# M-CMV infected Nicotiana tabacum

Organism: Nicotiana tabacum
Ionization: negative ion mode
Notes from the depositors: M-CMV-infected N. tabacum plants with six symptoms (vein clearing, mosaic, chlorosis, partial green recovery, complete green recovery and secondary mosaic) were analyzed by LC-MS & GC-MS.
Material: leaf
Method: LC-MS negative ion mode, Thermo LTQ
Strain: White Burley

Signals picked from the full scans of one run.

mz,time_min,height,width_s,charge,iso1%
663.0,2.16,1.7e3,3,-,-
246.1,2.16,1.6e3,4,-,-
384.0,2.16,1.2e3,2,-,-
240.1,2.16,9.4e2,3,-,-
266.1,2.16,9.2e2,3,-,-
894.7,2.16,9.2e2,3,-,-
670.5,2.16,8.5e2,3,-,-
540.3,2.16,7.6e2,2,-,-
202.2,2.16,7.5e2,6,-,-
859.4,2.16,3.2e3,2,1,47
414.4,2.16,2.5e3,3,-,-
258.2,2.16,2.2e3,2,-,-
244.1,2.16,2.1e3,2,-,-
301.9,2.16,2.1e3,2,-,-
499.3,2.16,2.0e3,2,-,-
382.1,2.16,2.0e3,2,1,33
201.2,2.16,1.9e3,3,-,-
222.2,2.16,1.9e3,5,-,-
230.1,2.16,1.6e3,4,-,-
621.6,2.16,1.2e3,1,-,-
446.2,2.16,8.4e2,2,-,-
278.3,2.16,8.3e2,3,-,-
445.4,2.16,7.2e2,3,-,-
322.1,2.16,6.7e2,4,-,-
361.5,2.16,6.0e2,3,-,-
620.5,2.16,6.0e2,2,-,-
678.2,2.16,5.4e2,4,-,-
472.3,2.16,4.9e2,8,-,-
663.5,2.17,3.8e3,1,-,-
438.2,2.17,3.5e3,2,-,-
624.8,2.17,3.2e3,2,-,-
292.1,2.17,3.0e3,3,1,30
454.5,2.17,2.8e3,2,-,-
191.1,2.17,2.7e3,3,-,-
271.1,2.17,1.9e3,3,-,-
321.2,2.17,1.5e3,2,-,-
624.0,2.17,1.3e3,2,-,-
623.2,2.17,1.2e3,3,-,-
395.3,2.17,1.2e3,3,-,-
447.4,2.17,1.2e3,2,1,26
879.4,2.17,9.7e2,4,-,-
874.0,2.17,9.0e2,2,-,-
280.1,2.17,8.0e2,2,-,-
516.2,2.17,7.4e2,2,-,-
472.1,2.17,7.0e2,4,-,-
342.3,2.17,6.7e2,3,-,-
686.4,2.17,6.4e2,3,-,-
312.1,2.17,6.3e2,4,-,-
409.3,2.17,6.0e2,3,-,-
394.2,2.17,5.3e2,3,-,-
478.3,2.17,5.0e2,3,-,-
264.2,2.18,1.1e3,4,-,-
251.1,2.18,9.9e2,9,-,-
410.1,2.18,8.7e2,2,-,-
295.2,2.18,8.1e2,5,-,-
662.1,2.18,7.1e2,4,-,-
262.2,2.18,6.0e2,6,-,-
343.3,2.18,5.4e2,6,-,-
392.2,2.18,5.3e2,1,-,-
329.4,2.18,5.0e2,7,-,-
397.2,2.18,5.0e2,2,-,-
160.3,2.18,1.2e3,14,-,-
396.1,2.18,9.1e2,3,-,-
412.2,2.18,7.4e2,2,-,-
289.0,2.19,4.5e3,2,1,16
245.0,2.19,3.8e3,3,-,-
144.1,2.19,1.9e3,3,-,-
386.3,2.19,1.6e3,2,1,41
265.1,2.19,1.0e3,3,-,-
335.1,2.19,9.4e2,3,-,-
373.2,2.19,7.2e2,3,-,-
245.2,2.20,3.3e3,5,-,-
236.8,2.20,1.7e3,3,-,-
612.1,2.20,9.4e2,2,-,-
486.2,2.20,5.6e2,4,-,-
423.1,2.21,2.5e3,2,1,34
140.1,2.21,6.8e2,25,-,-
247.1,2.23,3.1e3,2,-,-
180.0,2.23,2.2e3,8,-,-
357.1,2.23,6.8e2,7,1,37
411.3,2.23,9.6e2,2,-,-
448.8,2.23,7.0e2,6,-,-
288.9,2.24,2.4e3,2,-,-
317.6,2.24,5.1e2,4,-,-
132.2,2.25,3.4e3,9,-,-
268.0,2.25,2.1e3,3,-,-
263.1,2.25,5.8e2,11,-,-
296.7,2.25,5.7e2,5,-,-
280.5,2.25,5.7e2,3,-,-
351.2,2.26,2.8e3,3,1,26
139.0,2.26,1.5e3,79,-,-
417.3,2.26,1.4e3,3,1,34
231.0,2.26,1.2e3,17,-,-
86.3,2.26,1.0e3,23,-,-
217.0,2.26,6.0e2,4,-,-
461.7,2.27,5.2e2,5,-,-
315.1,2.28,1.2e3,3,-,-
270.1,2.28,1.1e3,2,-,-
317.3,2.28,7.9e2,7,-,-
461.2,2.28,6.8e2,4,-,-
